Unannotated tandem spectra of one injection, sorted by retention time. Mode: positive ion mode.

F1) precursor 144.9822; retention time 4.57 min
133.9871/78|131.9591/371|123.9688/153|
122.0262/132|121.9662/999|118.0344/93|
104.0083/64

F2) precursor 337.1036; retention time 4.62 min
337.1069/999|331.9162/57|324.9126/55|
301.8961/83|294.9002/112|283.9548/52|
278.9000/48|275.2627/50|274.9600/88|
273.0132/45|269.9642/45|254.8870/79|
233.0085/50|208.9153/52|203.0324/50|
189.9791/62|179.9757/48|176.9887/45|
160.0048/79|142.9968/67|137.0551/64|
112.9828/45

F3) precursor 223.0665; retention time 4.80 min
223.0636/999|221.0015/84|209.0225/137|
208.0357/148|207.0359/322|203.9547/87|
200.1188/84|200.0128/111|199.9200/70|
193.0636/97|190.9997/148|182.9915/111|
182.0680/107|178.0936/84|177.9310/87|
159.9702/77|157.9377/74|152.0638/134|
135.1052/90|131.9784/117|105.0366/84|
89.0593/90

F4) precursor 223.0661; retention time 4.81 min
223.0631/975|209.0136/187|207.0331/999|
206.0400/138|203.9381/235|199.0098/162|
194.8646/150|192.0010/144|191.0349/138|
189.0037/138|180.9707/138|180.1302/162|
176.0312/162|160.9589/132|159.1010/241|
154.1325/126|141.0078/162|131.0301/187|
129.9975/132|114.9500/162|84.9568/156|
81.0715/156

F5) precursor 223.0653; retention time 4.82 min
223.0647/999|218.0069/124|214.0117/102|
211.9546/113|209.0093/155|207.0331/540|
204.0177/127|200.0813/127|199.0583/138|
190.9968/117|188.8313/162|184.9972/92|
181.9870/99|173.0659/102|164.9208/95|
159.9704/92|151.0535/92|140.0071/88|
139.9267/134|124.0394/92|123.1165/88|
97.9916/159

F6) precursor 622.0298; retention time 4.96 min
622.0346/999|616.2832/119|614.9281/87|
600.9902/90|576.9903/76|551.0143/84|
547.5733/82|540.0090/96|534.1138/90|
521.9240/82|476.0084/90|473.8872/82|
354.9522/70|352.9534/99|346.9693/76|
290.9389/128|289.9506/122|245.9376/93|
205.9824/90|183.9545/82|136.9911/122|
122.9969/79

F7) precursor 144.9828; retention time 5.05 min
144.9842/534|131.9621/341|123.9674/66|
122.9731/54|122.0175/79|121.9667/999|
103.0355/92|84.9612/92

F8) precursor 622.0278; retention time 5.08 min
622.0315/999|598.9676/74|594.8074/59|
587.7054/92|577.9621/54|574.1686/59|
558.0143/67|541.0239/54|540.0082/162|
523.9998/77|487.0687/77|418.3887/46|
383.8139/77|367.6599/62|363.1657/72|
330.9507/67|322.3925/98|290.9370/54|
236.9495/51|185.9733/92|144.0046/85|
102.9383/62

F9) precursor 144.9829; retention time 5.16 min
144.9807/571|131.9611/772|123.9649/220|
122.0210/63|121.9662/999|104.0087/114|
103.9543/90|89.0606/74

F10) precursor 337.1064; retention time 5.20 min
337.1101/999|331.9247/58|313.0995/44|
298.9722/102|295.9092/53|280.0817/56|
279.0204/27|276.8959/32|274.9259/39|
272.8640/39|270.8731/61|262.8593/36|
256.8940/70|256.0531/80|215.8917/41|
213.9743/92|201.0139/51|190.0410/46|
164.9103/58|114.9166/56

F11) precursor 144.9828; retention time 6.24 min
144.9851/513|131.9625/356|123.9658/163|
121.9667/999

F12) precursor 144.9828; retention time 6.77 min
144.9835/605|133.9608/60|131.9622/407|
123.9778/41|121.9666/999

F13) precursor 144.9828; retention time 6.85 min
144.9827/615|133.9608/50|131.9629/550|
123.9653/216|121.9667/999

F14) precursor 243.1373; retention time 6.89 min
243.1359/999|241.1454/124|235.1311/82|
221.1597/151|212.1432/138|211.0177/85|
208.9804/75|204.0155/79|201.9792/115|
200.9685/167|194.9768/79|194.8616/79|
184.9769/131|183.9705/72|181.1205/108|
167.1311/79|161.9290/82|160.9275/72|
159.8948/72|118.9931/82|114.9578/72|
98.9751/72

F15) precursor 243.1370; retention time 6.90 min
243.1351/999|236.1811/125|235.9552/129|
221.1906/99|218.9779/91|216.0209/103|
214.9861/91|213.9744/87|204.0180/95|
202.9396/87|201.0146/99|197.0135/99|
194.1164/106|184.1036/182|183.9134/106|
181.0832/99|160.9906/114|131.9540/84|
124.0894/91|120.9584/87|116.9863/118|
89.0189/91

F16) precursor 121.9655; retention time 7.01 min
121.9645/999|99.0535/47|82.9368/113|
80.9324/80|79.0186/100

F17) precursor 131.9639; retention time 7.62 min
131.9617/239|123.9631/76|121.9658/999|
113.9636/43|108.9590/80|105.9313/87|
99.0711/47|98.9435/80|97.9644/98

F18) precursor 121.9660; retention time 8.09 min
121.9655/999|119.0165/97|116.9666/41|
113.9663/43|103.9480/43|98.9317/28|
97.0288/54

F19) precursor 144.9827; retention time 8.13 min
144.9827/652|131.9624/272|123.9647/114|
121.9664/999

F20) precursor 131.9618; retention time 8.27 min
131.9595/342|123.9662/90|121.9664/999|
109.9390/62|104.0345/75|103.9533/50|
98.9444/59

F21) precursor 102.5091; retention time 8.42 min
100.0083/184|97.9879/72|97.0313/133|
97.0108/72|96.0101/85|92.9996/501|
91.9989/767|91.0010/999|88.9987/109|
88.0234/332|88.0051/69|87.0032/151|
84.9640/100|82.9940/269|78.0013/87

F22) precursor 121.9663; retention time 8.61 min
121.9659/999|116.9588/50|109.9413/29|
108.9460/34|103.9676/48|98.9399/27|
97.9892/27|92.9363/44

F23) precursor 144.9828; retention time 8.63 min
144.9828/644|133.9592/59|131.9625/355|
123.9649/120|121.9664/999

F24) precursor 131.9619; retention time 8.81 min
131.9628/149|123.9669/42|121.9662/999|
113.9618/50|109.9389/53

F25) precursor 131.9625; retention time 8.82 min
131.9645/298|125.9654/91|121.9661/999|
110.9435/88|103.9482/70|102.8956/53|
90.9047/70

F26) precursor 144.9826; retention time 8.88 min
144.9827/535|131.9619/334|123.9650/164|
121.9667/999

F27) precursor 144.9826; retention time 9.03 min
144.9828/675|131.9625/328|123.9640/84|
121.9662/999

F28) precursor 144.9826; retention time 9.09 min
144.9828/669|131.9617/331|123.9643/101|
121.9665/999

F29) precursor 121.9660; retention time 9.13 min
121.9658/999|119.9774/35|110.0212/52|
108.9449/24|103.9526/67|82.9385/54|
80.9312/30

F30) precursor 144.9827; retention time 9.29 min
144.9829/513|133.9607/65|131.9626/360|
123.9638/84|121.9666/999

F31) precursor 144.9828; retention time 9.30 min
144.9828/699|131.9619/331|123.9651/81|
121.9664/999

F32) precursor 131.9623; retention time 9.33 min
131.9626/177|121.9675/999|109.0185/59|
103.9453/52|78.9994/44

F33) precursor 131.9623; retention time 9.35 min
131.9621/272|123.9574/62|121.9654/999|
107.9415/69|103.9473/70|88.0510/46

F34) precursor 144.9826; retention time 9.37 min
144.9829/595|131.9618/360|123.9644/120|
121.9665/999

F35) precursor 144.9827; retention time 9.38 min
144.9827/545|131.9619/352|123.9655/78|
121.9663/999

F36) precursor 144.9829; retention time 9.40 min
144.9827/526|131.9627/274|123.9636/73|
121.9667/999

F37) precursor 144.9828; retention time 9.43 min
144.9830/501|131.9620/340|123.9648/87|
121.9669/999

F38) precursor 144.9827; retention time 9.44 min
144.9827/586|131.9629/370|123.9646/95|
121.9669/999

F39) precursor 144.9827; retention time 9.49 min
144.9833/550|131.9621/377|123.9674/92|
121.9666/999

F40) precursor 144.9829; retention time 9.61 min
144.9827/602|131.9626/345|123.9659/119|
121.9668/999

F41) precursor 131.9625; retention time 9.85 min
131.9634/303|123.9624/67|121.9665/999

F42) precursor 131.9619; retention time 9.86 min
131.9622/235|123.9651/73|121.9664/999

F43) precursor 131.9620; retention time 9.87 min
131.9603/327|127.9536/44|123.9705/81|
121.9678/999|105.9356/68|103.9483/44

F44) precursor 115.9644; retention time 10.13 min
115.9638/627|111.0128/160|104.0140/121|
103.1354/99|102.9864/91|98.0694/108|
97.9885/91|93.0013/117|92.9476/190|
92.0004/999|82.9964/255

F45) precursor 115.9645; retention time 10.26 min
105.0083/486|91.9985/945|91.9681/540|
83.9942/756|74.9361/999

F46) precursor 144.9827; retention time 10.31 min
144.9828/509|133.9602/48|131.9618/378|
123.9646/111|121.9666/999

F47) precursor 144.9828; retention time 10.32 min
144.9829/558|133.9591/56|131.9623/366|
123.9652/100|121.9665/999

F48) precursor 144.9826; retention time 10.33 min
144.9827/624|131.9619/333|123.9654/84|
121.9665/999

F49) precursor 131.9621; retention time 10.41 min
131.9620/320|123.9652/99|121.9669/999|
107.9406/49|103.9463/67

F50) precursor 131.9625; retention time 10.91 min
131.9642/381|123.9595/71|121.9666/999

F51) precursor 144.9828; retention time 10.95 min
144.9829/530|133.9604/44|131.9621/368|
123.9649/84|121.9666/999

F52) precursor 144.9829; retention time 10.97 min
144.9827/516|133.9598/48|131.9622/322|
123.9651/96|121.9668/999

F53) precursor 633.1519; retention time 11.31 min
633.1506/999|631.4015/41|614.0857/37|
573.6339/64|562.0652/41|501.0475/48|
433.8825/54|417.3565/35|414.7718/56|
409.2105/41|374.0777/41|373.7534/35|
371.1061/35|355.0668/35|353.7869/39|
313.8783/46|303.8279/50|301.1350/54|
299.8808/48|286.0155/60|227.0487/46|
226.0439/46

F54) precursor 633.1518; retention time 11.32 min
633.1511/999|595.8995/26|575.6428/35|
482.7215/31|451.1812/30|447.1223/46|
446.1141/29|373.0988/88|371.1022/48|
360.0230/30|356.0725/38|344.9853/29|
335.1383/32|303.1752/26|300.0696/24|
287.0102/25|233.0708/41|225.0604/32|
223.0642/60|219.9783/31|201.0182/29|
133.9621/64

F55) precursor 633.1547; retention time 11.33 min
633.1515/999|631.4757/66|631.4002/75|
631.1990/81|597.6569/48|576.8521/51|
576.2963/96|548.1240/63|543.3966/75|
481.0577/69|462.8831/45|373.0863/51|
358.9429/36|357.0767/105|355.0752/60|
300.8885/39|286.0129/39|269.0046/48|
226.0519/72|223.0553/105|210.0023/72|
208.0306/69

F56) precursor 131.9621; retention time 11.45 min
131.9623/251|123.9641/101|121.9657/999

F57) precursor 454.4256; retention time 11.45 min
454.4290/866|437.4193/171|436.4594/103|
436.4158/999|433.2743/116|414.7358/90|
409.4273/171|408.4272/223|382.9340/81|
366.3960/150|324.3181/99|323.1155/94|
318.9843/86|271.3231/116|270.3171/193|
268.3004/163|196.0756/111|185.2024/86|
184.1373/321|166.1211/137|140.1169/81|
138.1298/382

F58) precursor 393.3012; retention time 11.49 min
349.9892/340|349.8101/477|346.2329/500|
332.8824/477|173.9865/454|136.1160/999

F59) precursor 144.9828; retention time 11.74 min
144.9830/598|133.9596/42|131.9619/417|
123.9645/104|121.9665/999

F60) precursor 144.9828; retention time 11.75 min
144.9829/536|131.9622/368|123.9649/103|
121.9665/999

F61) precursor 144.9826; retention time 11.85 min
144.9827/672|131.9622/320|123.9639/98|
121.9666/999

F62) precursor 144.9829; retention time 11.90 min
144.9830/568|133.9598/43|131.9624/302|
123.9648/102|121.9668/999

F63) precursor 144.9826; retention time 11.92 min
144.9827/797|131.9622/366|123.9643/105|
121.9663/999

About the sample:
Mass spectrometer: maXis 4G
Study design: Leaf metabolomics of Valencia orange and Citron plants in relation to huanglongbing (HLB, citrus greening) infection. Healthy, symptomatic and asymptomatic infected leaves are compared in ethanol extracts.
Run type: blank
Study: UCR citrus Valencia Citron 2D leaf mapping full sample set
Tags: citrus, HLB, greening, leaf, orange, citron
